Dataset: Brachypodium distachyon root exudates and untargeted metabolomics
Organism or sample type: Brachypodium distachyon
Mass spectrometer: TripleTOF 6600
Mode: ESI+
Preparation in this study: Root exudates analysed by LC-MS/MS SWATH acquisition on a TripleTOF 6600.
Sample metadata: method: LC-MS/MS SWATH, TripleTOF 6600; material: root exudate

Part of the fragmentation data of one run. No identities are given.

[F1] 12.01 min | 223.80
| m/z | rel. int. |
|---|---|
| 70.0646 | 18 |
| 86.0941 | 17 |
| 103.0048 | 100 |
| 104.0057 | 14 |
| 105.0008 | 16 |
| 116.0686 | 35 |
| 120.0791 | 71 |
| 128.9443 | 14 |
| 130.9597 | 14 |
| 135.0275 | 13 |
| 142.9385 | 20 |
| 142.9904 | 24 |
| 146.9933 | 64 |
| 178.0669 | 25 |

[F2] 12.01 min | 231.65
| m/z | rel. int. |
|---|---|
| 55.0537 | 5 |
| 70.0650 | 68 |
| 72.0803 | 13 |
| 86.0956 | 49 |
| 116.0696 | 100 |
| 117.0719 | 6 |
| 132.0800 | 17 |
| 152.9415 | 4 |

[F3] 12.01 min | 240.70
| m/z | rel. int. |
|---|---|
| 105.0678 | 12 |
| 115.0516 | 6 |
| 117.0554 | 12 |
| 120.0790 | 13 |
| 130.0633 | 34 |
| 132.0792 | 100 |
| 133.0817 | 11 |
| 148.9606 | 26 |
| 150.9586 | 6 |
| 163.9841 | 34 |
| 165.9797 | 6 |
| 178.0843 | 7 |
| 196.0601 | 11 |
| 218.0297 | 9 |

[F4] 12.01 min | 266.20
| m/z | rel. int. |
|---|---|
| 56.0491 | 13 |
| 74.0594 | 52 |
| 101.9484 | 23 |
| 117.0203 | 18 |
| 118.9228 | 13 |
| 120.0790 | 100 |
| 121.0826 | 9 |
| 133.9464 | 16 |
| 134.9399 | 14 |
| 166.0843 | 35 |
| 179.9609 | 9 |
| 180.9800 | 18 |
| 196.0607 | 28 |
| 261.1277 | 30 |

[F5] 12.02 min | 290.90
| m/z | rel. int. |
|---|---|
| 69.0693 | 13 |
| 86.0959 | 100 |
| 116.0688 | 16 |
| 120.0793 | 19 |
| 132.0790 | 31 |
| 133.9458 | 17 |
| 136.0733 | 13 |
| 136.9188 | 15 |
| 136.9640 | 21 |
| 151.0376 | 15 |
| 151.9413 | 14 |
| 169.0147 | 15 |
| 196.0611 | 31 |
| 218.0334 | 43 |

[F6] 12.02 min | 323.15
| m/z | rel. int. |
|---|---|
| 72.0805 | 19 |
| 127.0851 | 12 |
| 142.0845 | 19 |
| 163.9842 | 4 |
| 169.0951 | 6 |
| 187.1060 | 100 |
| 188.1081 | 8 |
| 196.0613 | 6 |
| 215.0992 | 7 |

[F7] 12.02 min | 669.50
| m/z | rel. int. |
|---|---|
| 86.0959 | 14 |
| 116.0695 | 18 |
| 136.0614 | 12 |
| 187.1052 | 27 |
| 196.0616 | 100 |
| 215.1044 | 31 |
| 216.0966 | 11 |
| 218.0390 | 23 |
| 234.0151 | 43 |
| 332.1767 | 19 |
| 391.1129 | 13 |
| 413.0845 | 29 |
| 429.0632 | 16 |
| 475.2429 | 13 |

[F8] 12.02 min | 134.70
| m/z | rel. int. |
|---|---|
| 50.9722 | 38 |
| 58.9877 | 100 |
| 62.9895 | 92 |
| 72.9361 | 24 |
| 73.9737 | 11 |
| 74.9772 | 42 |
| 75.9796 | 13 |
| 78.0126 | 12 |
| 81.9890 | 25 |
| 82.9911 | 51 |
| 84.9587 | 12 |
| 85.9606 | 14 |
| 94.0282 | 14 |
| 101.9976 | 15 |

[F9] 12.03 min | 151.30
| m/z | rel. int. |
|---|---|
| 55.9338 | 18 |
| 57.9340 | 36 |
| 59.9293 | 17 |
| 61.0100 | 7 |
| 62.9892 | 16 |
| 71.9280 | 8 |
| 72.9364 | 100 |
| 74.9334 | 9 |
| 87.9062 | 18 |
| 102.9285 | 27 |
| 109.0087 | 13 |
| 116.9099 | 9 |
| 117.9129 | 7 |
| 135.0315 | 9 |

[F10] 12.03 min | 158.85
| m/z | rel. int. |
|---|---|
| 57.9339 | 5 |
| 58.0640 | 6 |
| 61.0096 | 11 |
| 62.0179 | 6 |
| 62.9884 | 5 |
| 63.9972 | 54 |
| 79.0207 | 100 |
| 81.0154 | 4 |
| 115.0517 | 14 |
| 119.9160 | 9 |
| 120.9233 | 4 |
| 143.0699 | 13 |
| 157.0840 | 6 |

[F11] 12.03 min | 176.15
| m/z | rel. int. |
|---|---|
| 55.9332 | 11 |
| 72.9355 | 14 |
| 79.0206 | 25 |
| 91.0527 | 11 |
| 101.0020 | 89 |
| 101.9192 | 10 |
| 102.9267 | 10 |
| 103.0531 | 21 |
| 105.0692 | 24 |
| 117.0565 | 42 |
| 130.0641 | 100 |
| 131.0672 | 11 |
| 132.0785 | 81 |
| 134.9530 | 48 |

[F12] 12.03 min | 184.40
| m/z | rel. int. |
|---|---|
| 56.0492 | 7 |
| 79.0194 | 18 |
| 84.9586 | 10 |
| 100.0742 | 7 |
| 100.9899 | 7 |
| 102.9680 | 13 |
| 103.9395 | 7 |
| 108.0270 | 9 |
| 118.9995 | 15 |
| 130.9487 | 19 |
| 174.0048 | 100 |
| 175.0052 | 10 |
| 179.0013 | 7 |
| 181.9486 | 11 |
